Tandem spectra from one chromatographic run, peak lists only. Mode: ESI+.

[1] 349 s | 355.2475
mz=123.1186 int=14
mz=124.1111 int=11
mz=145.1004 int=12
mz=147.1162 int=20
mz=151.0738 int=14
mz=159.1226 int=18
mz=167.1087 int=12
mz=172.1855 int=11
mz=173.1370 int=16
mz=199.1487 int=12
mz=202.1356 int=11
mz=224.0729 int=13
mz=232.1185 int=14
mz=245.1586 int=13
mz=251.1264 int=12
mz=265.1973 int=13
mz=269.1096 int=13
mz=273.1770 int=12
mz=280.9749 int=17
mz=287.1159 int=24
mz=305.1203 int=31
mz=306.1286 int=19
mz=323.1253 int=11
mz=337.2490 int=19
mz=338.0594 int=12
mz=353.1783 int=14
mz=353.2299 int=100
mz=355.2502 int=91

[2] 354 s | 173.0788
mz=109.0999 int=10
mz=118.0515 int=9
mz=118.0729 int=7
mz=125.9869 int=12
mz=131.0055 int=7
mz=132.0022 int=26
mz=140.0405 int=8
mz=145.9932 int=6
mz=146.9952 int=7
mz=150.0125 int=86
mz=155.1106 int=15
mz=162.0033 int=6
mz=162.0858 int=10
mz=165.0104 int=11
mz=168.0213 int=9
mz=173.0794 int=100

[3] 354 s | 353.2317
mz=109.1106 int=13
mz=147.1147 int=12
mz=159.1188 int=7
mz=170.1207 int=11
mz=171.1160 int=12
mz=197.1501 int=8
mz=215.1692 int=13
mz=217.0867 int=7
mz=228.9580 int=10
mz=229.0690 int=7
mz=241.1828 int=9
mz=246.0624 int=7
mz=247.1914 int=8
mz=254.3002 int=10
mz=256.2163 int=7
mz=265.1093 int=7
mz=277.0966 int=7
mz=279.0747 int=7
mz=295.2453 int=7
mz=308.1921 int=8
mz=313.2032 int=8
mz=320.1624 int=10
mz=331.1359 int=7
mz=336.1985 int=7
mz=341.1485 int=7
mz=347.1219 int=9
mz=351.2249 int=18
mz=353.2314 int=100

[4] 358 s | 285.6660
mz=106.0731 int=10
mz=110.0709 int=10
mz=123.0106 int=10
mz=143.0588 int=11
mz=173.0023 int=12
mz=184.0959 int=11
mz=190.0940 int=11
mz=194.1083 int=10
mz=199.1593 int=13
mz=206.1207 int=20
mz=215.1207 int=40
mz=224.1241 int=78
mz=225.1357 int=13
mz=229.0696 int=13
mz=233.1322 int=50
mz=236.1471 int=14
mz=240.9904 int=10
mz=242.1387 int=77
mz=243.1382 int=11
mz=251.1470 int=30
mz=253.8412 int=13
mz=256.0413 int=17
mz=256.1548 int=11
mz=260.1495 int=100
mz=263.1604 int=20
mz=264.1502 int=10
mz=271.1159 int=10
mz=272.1539 int=64

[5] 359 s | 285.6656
mz=81.0713 int=18
mz=175.0262 int=10
mz=185.0563 int=10
mz=193.0376 int=7
mz=197.1076 int=10
mz=200.1167 int=13
mz=203.1074 int=9
mz=205.1069 int=8
mz=206.1175 int=19
mz=211.1530 int=8
mz=215.1175 int=46
mz=217.1246 int=9
mz=222.0834 int=8
mz=224.1264 int=70
mz=225.1249 int=12
mz=233.1291 int=38
mz=242.1380 int=39
mz=251.1409 int=73
mz=252.1844 int=8
mz=260.1467 int=100
mz=262.8991 int=9
mz=263.1500 int=27
mz=264.2686 int=10
mz=269.1028 int=12
mz=271.1184 int=16
mz=272.1558 int=78
mz=274.1604 int=10
mz=281.2292 int=10

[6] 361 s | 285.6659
mz=125.1191 int=15
mz=131.0827 int=20
mz=147.0870 int=19
mz=159.1183 int=25
mz=164.1512 int=14
mz=165.0695 int=28
mz=182.0841 int=21
mz=185.0450 int=15
mz=185.0790 int=25
mz=186.0959 int=14
mz=207.1246 int=16
mz=207.1720 int=16
mz=209.1266 int=22
mz=215.1180 int=72
mz=224.1226 int=100
mz=225.1317 int=25
mz=233.1276 int=49
mz=236.1281 int=23
mz=241.1516 int=19
mz=242.1366 int=31
mz=251.1438 int=40
mz=260.1454 int=76
mz=260.2728 int=15
mz=261.1576 int=26
mz=263.1522 int=51
mz=272.1551 int=52
mz=274.1581 int=98
mz=283.1620 int=67

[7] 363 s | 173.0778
mz=84.9618 int=7
mz=106.9646 int=9
mz=117.0085 int=12
mz=128.9525 int=5
mz=131.9996 int=18
mz=134.0797 int=7
mz=144.0030 int=12
mz=144.0575 int=9
mz=149.0102 int=6
mz=149.9396 int=9
mz=150.0125 int=62
mz=153.0124 int=6
mz=154.0780 int=10
mz=173.0784 int=100

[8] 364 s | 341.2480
mz=93.0713 int=10
mz=105.0462 int=9
mz=123.0401 int=8
mz=143.0838 int=8
mz=145.1038 int=9
mz=147.1174 int=9
mz=149.1215 int=8
mz=155.0905 int=9
mz=161.1178 int=8
mz=168.1029 int=9
mz=169.0921 int=9
mz=171.1202 int=11
mz=180.1085 int=9
mz=185.1329 int=9
mz=189.1631 int=9
mz=203.1755 int=8
mz=211.1489 int=11
mz=213.1666 int=17
mz=214.1640 int=16
mz=215.1449 int=8
mz=219.1448 int=8
mz=231.1396 int=12
mz=233.1337 int=10
mz=283.0228 int=9
mz=316.1468 int=9
mz=324.2317 int=17
mz=329.1891 int=8
mz=341.2443 int=100

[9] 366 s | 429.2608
mz=109.1008 int=3
mz=170.0190 int=3
mz=171.1146 int=3
mz=184.1148 int=5
mz=212.1472 int=3
mz=245.1365 int=8
mz=280.1199 int=3
mz=300.1620 int=3
mz=309.0803 int=4
mz=331.0690 int=3
mz=353.2461 int=4
mz=353.6603 int=4
mz=355.2246 int=3
mz=355.2584 int=5
mz=372.1224 int=4
mz=372.1604 int=4
mz=372.2619 int=6
mz=373.2718 int=4
mz=374.2704 int=3
mz=379.2360 int=4
mz=387.3000 int=6
mz=392.2821 int=4
mz=409.2345 int=3
mz=418.2490 int=5
mz=424.9020 int=4
mz=426.7522 int=8
mz=427.2552 int=9
mz=429.2612 int=100

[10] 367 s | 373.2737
mz=78.0485 int=11
mz=95.0895 int=11
mz=133.0994 int=20
mz=145.1013 int=12
mz=147.1150 int=24
mz=159.1166 int=16
mz=161.1340 int=26
mz=173.1307 int=12
mz=175.1077 int=11
mz=183.1157 int=20
mz=185.1305 int=16
mz=187.1492 int=12
mz=193.1226 int=14
mz=201.1631 int=13
mz=207.1256 int=16
mz=227.1471 int=15
mz=259.1698 int=20
mz=332.0344 int=14
mz=335.2381 int=36
mz=337.2366 int=16
mz=343.2608 int=12
mz=353.2509 int=36
mz=354.2312 int=12
mz=354.2541 int=16
mz=355.2618 int=100
mz=356.2689 int=25
mz=371.2571 int=75
mz=373.2724 int=60

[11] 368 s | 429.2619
mz=159.1151 int=7
mz=181.1021 int=5
mz=186.9752 int=5
mz=193.1226 int=6
mz=196.0746 int=5
mz=205.0193 int=6
mz=228.9976 int=5
mz=233.1775 int=5
mz=246.9807 int=5
mz=255.2068 int=4
mz=269.1184 int=5
mz=293.1778 int=4
mz=300.0747 int=4
mz=316.2369 int=5
mz=317.2516 int=4
mz=322.8794 int=4
mz=329.2570 int=4
mz=345.0477 int=5
mz=357.2628 int=6
mz=361.1593 int=6
mz=364.1658 int=4
mz=384.8713 int=4
mz=392.2403 int=6
mz=395.2281 int=5
mz=412.2352 int=5
mz=413.3130 int=6
mz=427.2253 int=6
mz=429.2629 int=100

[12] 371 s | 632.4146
mz=133.0983 int=3
mz=159.1163 int=2
mz=199.1514 int=2
mz=229.1565 int=2
mz=301.8452 int=2
mz=337.2562 int=4
mz=355.2249 int=2
mz=355.2605 int=6
mz=373.2748 int=3
mz=382.2356 int=2
mz=391.2773 int=3
mz=411.2219 int=4
mz=412.2328 int=2
mz=429.2332 int=11
mz=430.2404 int=2
mz=431.2819 int=3
mz=435.2475 int=3
mz=446.2824 int=5
mz=447.2427 int=34
mz=448.2496 int=8
mz=449.2432 int=3
mz=465.2534 int=7
mz=466.2649 int=2
mz=483.2639 int=3
mz=620.7123 int=2
mz=623.9129 int=5
mz=624.3983 int=2
mz=632.4142 int=100

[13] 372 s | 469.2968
mz=159.1182 int=7
mz=173.1319 int=5
mz=175.1493 int=5
mz=355.2635 int=17
mz=356.2656 int=6
mz=373.2799 int=7
mz=411.2194 int=6
mz=429.2360 int=21
mz=431.2808 int=32
mz=432.2849 int=7
mz=437.2744 int=41
mz=437.7780 int=12
mz=438.2735 int=6
mz=446.2824 int=100
mz=446.7831 int=43
mz=447.1837 int=5
mz=447.2426 int=65
mz=448.2468 int=18
mz=448.7855 int=16
mz=449.2481 int=5
mz=449.2861 int=6
mz=457.7875 int=13
mz=458.2930 int=7
mz=465.2502 int=16
mz=466.2653 int=6

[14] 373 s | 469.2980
mz=145.1037 int=6
mz=173.1299 int=6
mz=175.1093 int=6
mz=355.2648 int=24
mz=356.2690 int=9
mz=373.2772 int=17
mz=410.2480 int=8
mz=410.7782 int=6
mz=411.2243 int=10
mz=428.2675 int=11
mz=429.2288 int=9
mz=429.2769 int=6
mz=431.2815 int=30
mz=432.2770 int=7
mz=437.2776 int=25
mz=437.7829 int=22
mz=446.2798 int=100
mz=446.7831 int=34
mz=447.2390 int=46
mz=447.2848 int=25
mz=448.2431 int=16
mz=448.7811 int=12
mz=457.7896 int=14
mz=458.2909 int=7
mz=459.7910 int=6
mz=465.2555 int=23
mz=467.2023 int=10
mz=467.2991 int=5

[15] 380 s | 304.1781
mz=113.0598 int=100
mz=114.0616 int=9
mz=145.0150 int=5
mz=159.0791 int=6
mz=181.0555 int=4
mz=185.0787 int=16
mz=186.0988 int=5
mz=187.1503 int=5
mz=200.1483 int=10
mz=212.9540 int=4
mz=215.1132 int=5
mz=219.2130 int=5
mz=235.0636 int=8
mz=237.1073 int=6
mz=247.1388 int=5
mz=253.1326 int=6
mz=256.0084 int=10
mz=256.1459 int=5
mz=257.9690 int=4
mz=262.1482 int=7
mz=264.1524 int=6
mz=273.0716 int=7
mz=286.1461 int=6
mz=287.1471 int=8
mz=298.9569 int=4
mz=302.1648 int=4

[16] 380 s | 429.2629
mz=101.0615 int=11
mz=115.0773 int=10
mz=135.1161 int=16
mz=145.0999 int=11
mz=165.0797 int=7
mz=171.1143 int=7
mz=175.1400 int=11
mz=191.1029 int=14
mz=211.1449 int=7
mz=261.0774 int=7
mz=269.1921 int=10
mz=291.1012 int=8
mz=297.2088 int=7
mz=305.1103 int=8
mz=305.1683 int=10
mz=319.1894 int=9
mz=339.1858 int=8
mz=343.1112 int=7
mz=354.6598 int=7
mz=364.9671 int=8
mz=375.2691 int=7
mz=391.2704 int=7
mz=409.3098 int=8
mz=412.3255 int=8
mz=413.3136 int=13
mz=414.9446 int=7
mz=427.3163 int=7
mz=429.2588 int=100

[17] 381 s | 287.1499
mz=83.0391 int=8
mz=108.0709 int=9
mz=109.1003 int=9
mz=113.0381 int=6
mz=113.0595 int=100
mz=114.0619 int=6
mz=125.1314 int=6
mz=133.0990 int=7
mz=137.0321 int=11
mz=150.0632 int=10
mz=154.9424 int=8
mz=171.0108 int=10
mz=177.2014 int=5
mz=193.0559 int=9
mz=199.1489 int=7
mz=213.8782 int=5
mz=215.0246 int=9
mz=218.8748 int=6
mz=224.1259 int=13
mz=225.0727 int=5
mz=226.8822 int=13
mz=233.1392 int=14
mz=245.1419 int=11
mz=247.0992 int=9
mz=263.1522 int=9
mz=269.1076 int=6
mz=270.2253 int=6
mz=271.1735 int=7

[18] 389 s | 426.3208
mz=147.1196 int=9
mz=171.1189 int=7
mz=173.1311 int=5
mz=177.1253 int=4
mz=199.1494 int=4
mz=207.1389 int=11
mz=213.1670 int=7
mz=235.1693 int=6
mz=243.1819 int=4
mz=247.1676 int=8
mz=355.2628 int=47
mz=356.2718 int=11
mz=373.2745 int=100
mz=374.2776 int=21
mz=375.2873 int=8
mz=383.2436 int=4
mz=391.2801 int=12
mz=410.2646 int=5
mz=426.3222 int=22

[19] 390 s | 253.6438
mz=91.0556 int=41
mz=117.0705 int=65
mz=135.0828 int=53
mz=135.1176 int=43
mz=139.0058 int=51
mz=144.0970 int=53
mz=165.0033 int=47
mz=166.9615 int=41
mz=169.0676 int=57
mz=171.1183 int=51
mz=176.0824 int=71
mz=181.0694 int=69
mz=183.0849 int=73
mz=186.1117 int=53
mz=190.0907 int=57
mz=196.0719 int=75
mz=198.0761 int=67
mz=199.1540 int=53
mz=200.1587 int=53
mz=206.1135 int=45
mz=213.1735 int=67
mz=221.0606 int=49
mz=224.1302 int=71
mz=225.1264 int=94
mz=232.1344 int=65
mz=234.8844 int=57
mz=242.1330 int=100
mz=251.1432 int=51

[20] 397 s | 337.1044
mz=107.0897 int=12
mz=109.1028 int=10
mz=140.0719 int=13
mz=151.0628 int=10
mz=165.0963 int=10
mz=171.8678 int=10
mz=180.1048 int=96
mz=187.1129 int=11
mz=193.1555 int=12
mz=203.0283 int=10
mz=221.1545 int=13
mz=222.0415 int=21
mz=266.1573 int=17
mz=271.1494 int=10
mz=292.1664 int=13
mz=303.0656 int=10
mz=307.1826 int=15
mz=316.1415 int=56
mz=317.1336 int=18
mz=317.6978 int=13
mz=318.3974 int=12
mz=321.1917 int=13
mz=322.0155 int=17
mz=325.1523 int=25
mz=329.1214 int=24
mz=331.2083 int=12
mz=335.2570 int=15
mz=337.1066 int=100

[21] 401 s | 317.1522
mz=121.0880 int=5
mz=124.0714 int=7
mz=126.0919 int=5
mz=138.0938 int=6
mz=149.0611 int=13
mz=150.0944 int=6
mz=159.1216 int=4
mz=162.0943 int=10
mz=175.1550 int=5
mz=180.1036 int=100
mz=181.0648 int=5
mz=181.1055 int=5
mz=186.0151 int=5
mz=220.1514 int=5
mz=222.0431 int=7
mz=227.0407 int=4
mz=228.0646 int=5
mz=240.0565 int=8
mz=242.0744 int=15
mz=243.0787 int=4
mz=246.1240 int=5
mz=258.0634 int=6
mz=259.1791 int=5
mz=260.1446 int=7
mz=265.1426 int=7
mz=300.2073 int=6
mz=303.1742 int=13
mz=304.1705 int=11

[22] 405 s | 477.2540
mz=82.9453 int=9
mz=97.0735 int=4
mz=223.1375 int=4
mz=224.9879 int=4
mz=303.2378 int=5
mz=396.2311 int=7
mz=398.2170 int=5
mz=404.0896 int=5
mz=411.2503 int=5
mz=413.2329 int=16
mz=414.2419 int=8
mz=415.2977 int=5
mz=427.3270 int=7
mz=429.3438 int=4
mz=431.2431 int=20
mz=432.2499 int=13
mz=449.2594 int=100
mz=450.2575 int=16
mz=451.2399 int=4
mz=475.2421 int=7
mz=475.2854 int=5
mz=477.2474 int=10

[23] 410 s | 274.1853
mz=123.0796 int=14
mz=135.0791 int=14
mz=154.0183 int=12
mz=157.0546 int=20
mz=165.0052 int=9
mz=172.0881 int=16
mz=181.8786 int=16
mz=185.1388 int=11
mz=193.9796 int=11
mz=205.0605 int=15
mz=207.0194 int=10
mz=214.1239 int=11
mz=229.1823 int=18
mz=229.9968 int=14
mz=245.0393 int=26
mz=245.1584 int=5
mz=247.0907 int=14
mz=254.2482 int=13
mz=255.1111 int=10
mz=263.1538 int=16
mz=265.1528 int=11
mz=272.2123 int=9
mz=274.1830 int=100

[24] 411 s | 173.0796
mz=87.0468 int=7
mz=114.9693 int=7
mz=131.9296 int=6
mz=132.0050 int=16
mz=146.9964 int=6
mz=149.9404 int=27
mz=150.0130 int=46
mz=151.9453 int=7
mz=155.1071 int=7
mz=156.0889 int=7
mz=157.0092 int=9
mz=161.0674 int=6
mz=169.9870 int=11
mz=173.0788 int=100

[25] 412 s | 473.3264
mz=85.0633 int=18
mz=135.1190 int=13
mz=149.0978 int=21
mz=159.1199 int=33
mz=185.1333 int=23
mz=187.1463 int=15
mz=217.1262 int=17
mz=231.1727 int=14
mz=235.1396 int=16
mz=247.1529 int=15
mz=298.0591 int=12
mz=337.2075 int=14
mz=373.2963 int=18
mz=391.2993 int=12
mz=409.3167 int=31
mz=410.3178 int=15
mz=413.3273 int=14
mz=416.4890 int=12
mz=423.3338 int=12
mz=427.3156 int=51
mz=428.3251 int=17
mz=437.3163 int=22
mz=447.2420 int=15
mz=448.2515 int=16
mz=455.3142 int=63
mz=458.3398 int=13
mz=471.3061 int=47
mz=473.3239 int=100

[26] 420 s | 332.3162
mz=83.0870 int=1
mz=88.0737 int=2
mz=95.0541 int=1
mz=99.0809 int=1
mz=121.0680 int=1
mz=131.0024 int=1
mz=183.1381 int=1
mz=239.0622 int=1
mz=240.0181 int=2
mz=240.0665 int=1
mz=244.2532 int=1
mz=248.9166 int=1
mz=270.2245 int=2
mz=270.2800 int=29
mz=271.2843 int=4
mz=287.6877 int=2
mz=295.2260 int=1
mz=296.2363 int=1
mz=297.2373 int=1
mz=304.9640 int=2
mz=313.3089 int=2
mz=314.2066 int=1
mz=314.3130 int=4
mz=315.2978 int=1
mz=320.1763 int=2
mz=325.9765 int=2
mz=332.3147 int=100

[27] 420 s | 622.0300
mz=210.1015 int=2
mz=216.0332 int=2
mz=245.9376 int=3
mz=267.9498 int=3
mz=268.9281 int=4
mz=268.9921 int=3
mz=272.9311 int=3
mz=274.9277 int=3
mz=288.9454 int=3
mz=289.9404 int=4
mz=290.9238 int=4
mz=290.9749 int=3
mz=304.2857 int=4
mz=331.9536 int=4
mz=351.9568 int=6
mz=393.9719 int=4
mz=400.2185 int=3
mz=415.9784 int=4
mz=429.2308 int=3
mz=475.9952 int=3
mz=528.9770 int=3
mz=540.0037 int=9
mz=558.0097 int=3
mz=561.2720 int=3
mz=570.0145 int=3
mz=580.2604 int=3
mz=618.4702 int=4
mz=622.0280 int=100

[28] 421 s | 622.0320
mz=180.9758 int=2
mz=189.0450 int=2
mz=205.0380 int=2
mz=245.9414 int=3
mz=246.9850 int=3
mz=248.9136 int=3
mz=254.9234 int=2
mz=265.9563 int=3
mz=267.9436 int=2
mz=269.9178 int=2
mz=273.9970 int=3
mz=289.9467 int=2
mz=293.3029 int=3
mz=309.9616 int=2
mz=336.9688 int=2
mz=413.2314 int=2
mz=413.9743 int=4
mz=428.2130 int=2
mz=457.9760 int=3
mz=477.9875 int=4
mz=529.3230 int=3
mz=539.9996 int=7
mz=550.2510 int=3
mz=558.0165 int=4
mz=567.2275 int=3
mz=580.2153 int=2
mz=614.1820 int=2
mz=622.0282 int=100

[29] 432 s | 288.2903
mz=87.0631 int=6
mz=105.9518 int=5
mz=106.0859 int=7
mz=123.0330 int=8
mz=124.8391 int=6
mz=135.0837 int=6
mz=135.9916 int=6
mz=160.1129 int=5
mz=167.1482 int=6
mz=169.0521 int=9
mz=177.0891 int=6
mz=178.0568 int=7
mz=192.1770 int=9
mz=207.0183 int=4
mz=216.1451 int=5
mz=229.0378 int=10
mz=229.9757 int=4
mz=232.1805 int=6
mz=245.0894 int=13
mz=253.9590 int=8
mz=254.0963 int=22
mz=268.2737 int=4
mz=269.1304 int=5
mz=269.2754 int=8
mz=270.2466 int=7
mz=271.1288 int=5
mz=275.1457 int=5
mz=288.2922 int=100

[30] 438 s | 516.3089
mz=99.9929 int=10
mz=101.1165 int=10
mz=104.1058 int=29
mz=119.0874 int=27
mz=120.0739 int=8
mz=122.1091 int=9
mz=135.0848 int=8
mz=170.1365 int=9
mz=184.0736 int=100
mz=245.0216 int=9
mz=263.0106 int=8
mz=267.1982 int=9
mz=270.9771 int=10
mz=402.4384 int=8
mz=415.2274 int=12
mz=429.7134 int=9
mz=432.0813 int=8
mz=438.7737 int=11
mz=441.2290 int=11
mz=447.2506 int=9
mz=447.6641 int=9
mz=455.2232 int=8
mz=461.2406 int=8
mz=492.7467 int=8
mz=499.7809 int=10
mz=514.2375 int=10
mz=514.2949 int=29
mz=516.3063 int=100

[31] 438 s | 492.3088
mz=86.0984 int=8
mz=98.1058 int=5
mz=103.0386 int=4
mz=104.1084 int=41
mz=105.1134 int=6
mz=125.0012 int=12
mz=146.9794 int=19
mz=153.0704 int=4
mz=184.0737 int=74
mz=191.1730 int=4
mz=240.1003 int=4
mz=258.1151 int=7
mz=285.2389 int=25
mz=286.2508 int=8
mz=309.2320 int=4
mz=311.0295 int=4
mz=328.1621 int=4
mz=417.0620 int=5
mz=431.2175 int=16
mz=437.1943 int=5
mz=448.7572 int=6
mz=467.8355 int=4
mz=471.3000 int=4
mz=473.2260 int=5
mz=474.2930 int=7
mz=489.8085 int=8
mz=490.2906 int=88
mz=492.3058 int=100

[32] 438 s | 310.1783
mz=76.0213 int=5
mz=112.0490 int=3
mz=136.0804 int=8
mz=141.0659 int=5
mz=153.0886 int=8
mz=166.9769 int=4
mz=179.1780 int=5
mz=180.9054 int=8
mz=204.0199 int=9
mz=204.8869 int=5
mz=212.1362 int=6
mz=218.8737 int=5
mz=225.1604 int=7
mz=233.0301 int=7
mz=238.2160 int=7
mz=249.0236 int=7
mz=250.1281 int=3
mz=267.9997 int=5
mz=274.2454 int=4
mz=287.1070 int=8
mz=287.8738 int=7
mz=290.7704 int=4
mz=299.1652 int=5
mz=310.1767 int=100

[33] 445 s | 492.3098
mz=104.1073 int=25
mz=146.9812 int=9
mz=184.0739 int=37
mz=285.2423 int=10
mz=431.2174 int=44
mz=432.2216 int=11
mz=490.2906 int=100
mz=492.3091 int=44

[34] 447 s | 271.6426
mz=118.9094 int=29
mz=136.9304 int=32
mz=163.0123 int=32
mz=165.9521 int=35
mz=166.8747 int=29
mz=167.0445 int=62
mz=184.0779 int=100
mz=185.9894 int=29
mz=190.9565 int=32
mz=206.0576 int=51
mz=211.0039 int=36
mz=211.1737 int=36
mz=216.9584 int=41
mz=216.9772 int=38
mz=227.1355 int=46
mz=228.9855 int=65
mz=231.1360 int=56
mz=236.2062 int=33
mz=238.1543 int=57
mz=240.1407 int=86
mz=249.1427 int=41
mz=251.1419 int=36
mz=258.0371 int=40
mz=262.7764 int=54
mz=262.8280 int=48
mz=262.8810 int=32
mz=263.1354 int=78
mz=270.1155 int=38

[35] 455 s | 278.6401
mz=81.0688 int=27
mz=86.0984 int=16
mz=104.1090 int=53
mz=119.0164 int=20
mz=135.1177 int=25
mz=149.0174 int=14
mz=154.9396 int=16
mz=158.1891 int=19
mz=162.9488 int=16
mz=163.9515 int=20
mz=165.1305 int=15
mz=167.0447 int=25
mz=171.0936 int=26
mz=172.9555 int=17
mz=181.0964 int=19
mz=184.0742 int=100
mz=191.1076 int=19
mz=192.9558 int=22
mz=198.9684 int=24
mz=216.9803 int=17
mz=224.0952 int=15
mz=225.1343 int=40
mz=228.9800 int=42
mz=240.0999 int=29
mz=245.1481 int=26

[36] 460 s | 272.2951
mz=85.1006 int=2
mz=99.1163 int=2
mz=103.8973 int=1
mz=111.1171 int=3
mz=137.1312 int=2
mz=139.0936 int=2
mz=158.9649 int=3
mz=163.0197 int=2
mz=175.1058 int=2
mz=179.0425 int=2
mz=184.0739 int=1
mz=186.0889 int=2
mz=189.0378 int=2
mz=189.9794 int=3
mz=196.9293 int=2
mz=215.0497 int=2
mz=227.0569 int=2
mz=232.9472 int=2
mz=233.0271 int=2
mz=235.2047 int=2
mz=236.0242 int=3
mz=240.0965 int=2
mz=241.0699 int=2
mz=251.1513 int=2
mz=252.9196 int=2
mz=254.2838 int=4
mz=272.2942 int=100

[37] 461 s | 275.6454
mz=83.0835 int=18
mz=86.0980 int=14
mz=95.0875 int=16
mz=97.0997 int=20
mz=99.9899 int=17
mz=104.1086 int=51
mz=111.1168 int=25
mz=112.9945 int=18
mz=118.9197 int=16
mz=121.1064 int=17
mz=138.9076 int=16
mz=149.0121 int=20
mz=154.9418 int=18
mz=157.0171 int=21
mz=163.0156 int=17
mz=165.1572 int=14
mz=167.0596 int=22
mz=183.0139 int=19
mz=184.0760 int=100
mz=196.9241 int=21
mz=213.9540 int=16
mz=218.0651 int=16
mz=221.9435 int=14
mz=240.1001 int=66
mz=255.0873 int=14
mz=256.0038 int=42
mz=267.1495 int=38
mz=274.0146 int=16

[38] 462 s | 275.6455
mz=83.0854 int=32
mz=89.0589 int=48
mz=97.0979 int=25
mz=104.1084 int=35
mz=121.1023 int=27
mz=149.0879 int=42
mz=153.0373 int=31
mz=163.0266 int=38
mz=167.0482 int=26
mz=181.0286 int=28
mz=184.0800 int=26
mz=201.9218 int=31
mz=203.1164 int=25
mz=214.9363 int=70
mz=220.9661 int=40
mz=228.1446 int=35
mz=232.9552 int=25
mz=240.1031 int=100
mz=252.1444 int=26
mz=255.9882 int=35
mz=256.0179 int=36
mz=256.9545 int=28
mz=265.7230 int=35
mz=267.1235 int=61
mz=267.3042 int=36
mz=269.2369 int=35
mz=270.9678 int=35
mz=274.0129 int=54

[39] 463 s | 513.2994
mz=86.0974 int=8
mz=104.1073 int=48
mz=140.0695 int=5
mz=146.9808 int=6
mz=162.9462 int=3
mz=180.9610 int=4
mz=184.0741 int=6
mz=228.9804 int=4
mz=311.2600 int=9
mz=457.2329 int=74
mz=458.2321 int=13
mz=476.3042 int=9
mz=477.3131 int=3
mz=513.2987 int=100

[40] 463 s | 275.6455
mz=86.0958 int=32
mz=93.0660 int=32
mz=118.9240 int=76
mz=121.1019 int=83
mz=124.9998 int=43
mz=131.0823 int=33
mz=136.9319 int=41
mz=145.0514 int=40
mz=145.1044 int=31
mz=151.1490 int=31
mz=165.0488 int=30
mz=184.0718 int=78
mz=214.9397 int=98
mz=219.2064 int=70
mz=232.1252 int=34
mz=240.0950 int=100
mz=247.1068 int=33
mz=255.0154 int=29
mz=256.0016 int=62
mz=257.1858 int=34
mz=257.2231 int=30
mz=258.1772 int=32
mz=265.1198 int=33
mz=266.7143 int=29
mz=266.8796 int=38
mz=267.1413 int=48
mz=268.9505 int=30
mz=270.9633 int=34

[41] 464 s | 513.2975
mz=104.1067 int=58
mz=140.0641 int=4
mz=146.9806 int=10
mz=149.1294 int=4
mz=184.0739 int=8
mz=216.9758 int=5
mz=311.2612 int=6
mz=435.1792 int=5
mz=457.2326 int=100
mz=458.2302 int=7
mz=476.3136 int=9
mz=513.2985 int=77

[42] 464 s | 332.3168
mz=81.0789 int=5
mz=86.0593 int=5
mz=122.0786 int=18
mz=146.9914 int=4
mz=164.0029 int=5
mz=180.1425 int=5
mz=183.2059 int=4
mz=192.9582 int=4
mz=218.9719 int=5
mz=219.0717 int=4
mz=223.0492 int=4
mz=230.9921 int=4
mz=254.9907 int=5
mz=255.1264 int=4
mz=263.1040 int=4
mz=273.1178 int=6
mz=275.0931 int=5
mz=279.1653 int=4
mz=280.9668 int=4
mz=290.1852 int=4
mz=291.0219 int=4
mz=292.1390 int=5
mz=292.6941 int=5
mz=315.1752 int=6
mz=320.0136 int=5
mz=321.8737 int=5
mz=327.1677 int=4
mz=332.3142 int=100

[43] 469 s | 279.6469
mz=86.0958 int=20
mz=87.0448 int=5
mz=87.1015 int=6
mz=104.1100 int=19
mz=112.9923 int=6
mz=118.9199 int=6
mz=125.0013 int=19
mz=136.9339 int=7
mz=139.0336 int=5
mz=143.1133 int=5
mz=149.0248 int=9
mz=162.9492 int=11
mz=167.0471 int=7
mz=172.9532 int=12
mz=180.9616 int=7
mz=181.0284 int=15
mz=184.0731 int=100
mz=198.9671 int=11
mz=216.9811 int=18
mz=228.9754 int=6
mz=234.9792 int=5
mz=240.1000 int=66
mz=241.1053 int=7
mz=251.1503 int=8
mz=259.1133 int=5
mz=269.8318 int=8
mz=270.1462 int=10
mz=278.0909 int=5

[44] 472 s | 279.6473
mz=81.0699 int=23
mz=88.0389 int=49
mz=109.1001 int=25
mz=123.1138 int=25
mz=124.9989 int=36
mz=136.9318 int=61
mz=149.0245 int=39
mz=154.9454 int=35
mz=172.9584 int=53
mz=184.0734 int=67
mz=190.9605 int=48
mz=210.0891 int=24
mz=216.9827 int=27
mz=224.2116 int=28
mz=228.9771 int=61
mz=240.0162 int=22
mz=240.1003 int=100
mz=246.9850 int=28
mz=250.1010 int=24
mz=251.1054 int=31
mz=259.1228 int=27
mz=270.1454 int=22

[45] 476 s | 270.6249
mz=90.0596 int=20
mz=97.0622 int=24
mz=118.9225 int=46
mz=131.0887 int=21
mz=136.9305 int=54
mz=137.0436 int=36
mz=149.0934 int=38
mz=149.1287 int=30
mz=154.9409 int=29
mz=159.0497 int=28
mz=172.9515 int=76
mz=183.0343 int=23
mz=183.0716 int=25
mz=190.9617 int=50
mz=191.0689 int=23
mz=192.9635 int=23
mz=210.9743 int=50
mz=212.9861 int=26
mz=225.0814 int=29
mz=228.9761 int=100
mz=237.1463 int=34
mz=242.0736 int=20
mz=243.1814 int=21
mz=246.9834 int=59
mz=255.0099 int=35
mz=256.1559 int=26
mz=262.0925 int=30
mz=269.0504 int=22

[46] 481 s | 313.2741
mz=85.0999 int=6
mz=109.0999 int=4
mz=111.0604 int=2
mz=121.1038 int=3
mz=125.0927 int=4
mz=149.0423 int=3
mz=149.0647 int=3
mz=189.0082 int=3
mz=191.0179 int=2
mz=201.1342 int=3
mz=221.1895 int=3
mz=233.0975 int=2
mz=233.2301 int=3
mz=239.2058 int=2
mz=240.0006 int=3
mz=250.9996 int=4
mz=252.9564 int=4
mz=254.9400 int=3
mz=270.1626 int=3
mz=279.1716 int=3
mz=279.2212 int=3
mz=288.1792 int=5
mz=290.1670 int=3
mz=296.2967 int=10
mz=297.2941 int=4
mz=298.3068 int=8
mz=300.1801 int=3
mz=313.2738 int=100

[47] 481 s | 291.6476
mz=95.0454 int=38
mz=104.1051 int=59
mz=107.0839 int=38
mz=131.0864 int=57
mz=154.9468 int=65
mz=161.1347 int=41
mz=171.0388 int=43
mz=172.9555 int=58
mz=180.9572 int=58
mz=184.0715 int=72
mz=190.9616 int=90
mz=198.9665 int=59
mz=204.1833 int=33
mz=210.0941 int=38
mz=213.1675 int=42
mz=225.9970 int=43
mz=228.2263 int=42
mz=229.0677 int=38
mz=253.1079 int=48
mz=255.1376 int=32
mz=258.0529 int=39
mz=261.1891 int=38
mz=263.2381 int=41
mz=275.2024 int=33
mz=278.8549 int=41
mz=284.9393 int=36
mz=287.1209 int=36
mz=288.1793 int=100

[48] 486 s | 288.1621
mz=104.1069 int=21
mz=125.0016 int=25
mz=136.9324 int=21
mz=154.9423 int=44
mz=158.0361 int=22
mz=169.0939 int=13
mz=172.9574 int=63
mz=184.0721 int=100
mz=190.9638 int=71
mz=207.2098 int=16
mz=210.9645 int=16
mz=216.9741 int=19
mz=228.9783 int=35
mz=229.0150 int=12
mz=240.0984 int=78
mz=241.1013 int=22
mz=246.9907 int=37
mz=251.1137 int=12
mz=255.7918 int=21
mz=255.8623 int=15
mz=267.8940 int=31
mz=268.1499 int=21
mz=268.2507 int=18
mz=268.8876 int=17
mz=269.2526 int=12
mz=277.1527 int=65
mz=280.7071 int=12
mz=285.1346 int=20

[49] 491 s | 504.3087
mz=81.0703 int=5
mz=86.0985 int=2
mz=104.1069 int=16
mz=124.0146 int=3
mz=125.0009 int=4
mz=142.0305 int=2
mz=153.1317 int=3
mz=181.0265 int=3
mz=184.0743 int=21
mz=185.0810 int=2
mz=240.1046 int=4
mz=271.9786 int=3
mz=289.2475 int=3
mz=313.2728 int=8
mz=332.2939 int=6
mz=337.2751 int=4
mz=363.1983 int=2
mz=363.2884 int=41
mz=364.2912 int=6
mz=365.2695 int=2
mz=459.2462 int=7
mz=478.3365 int=3
mz=486.2933 int=15
mz=487.3024 int=5
mz=496.3408 int=14
mz=497.3367 int=4
mz=502.2960 int=5
mz=504.3062 int=100

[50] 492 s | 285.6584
mz=86.0970 int=16
mz=104.1080 int=41
mz=125.0034 int=21
mz=136.9157 int=13
mz=136.9321 int=15
mz=149.0094 int=28
mz=154.9475 int=12
mz=156.1409 int=16
mz=157.8739 int=12
mz=158.0443 int=33
mz=167.0466 int=11
mz=172.9558 int=11
mz=178.0537 int=12
mz=184.0742 int=100
mz=190.9656 int=52
mz=192.9554 int=12
mz=198.9642 int=20
mz=210.9693 int=34
mz=216.9769 int=15
mz=225.0994 int=11
mz=228.9771 int=16
mz=246.9885 int=20
mz=258.0367 int=26
mz=276.7792 int=13
mz=276.8190 int=12
mz=276.8636 int=33
mz=277.1573 int=63
mz=284.1230 int=11

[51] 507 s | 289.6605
mz=83.0844 int=25
mz=95.0873 int=47
mz=104.1080 int=25
mz=104.9780 int=35
mz=107.0915 int=32
mz=109.1027 int=36
mz=121.0970 int=29
mz=124.9941 int=42
mz=136.9318 int=25
mz=167.0479 int=28
mz=181.0266 int=38
mz=184.0722 int=93
mz=196.9260 int=22
mz=213.0610 int=34
mz=214.9406 int=47
mz=216.9780 int=28
mz=225.9776 int=22
mz=237.9894 int=36
mz=240.0999 int=100
mz=241.1033 int=27
mz=256.0035 int=78
mz=270.9735 int=27
mz=274.0175 int=31
mz=278.0410 int=23
mz=280.1351 int=23
mz=281.1284 int=46
mz=281.1587 int=38
mz=288.1520 int=27

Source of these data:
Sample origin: Mus musculus
Instrument: Bruker impact HD (Q-TOF)
Preparation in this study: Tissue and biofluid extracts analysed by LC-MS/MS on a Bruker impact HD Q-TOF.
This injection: treatment: saline (vehicle control); material: colon; time: embryonic day 17.5
Project: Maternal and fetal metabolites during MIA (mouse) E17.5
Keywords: Microbiome, pregnancy, fetomaternal
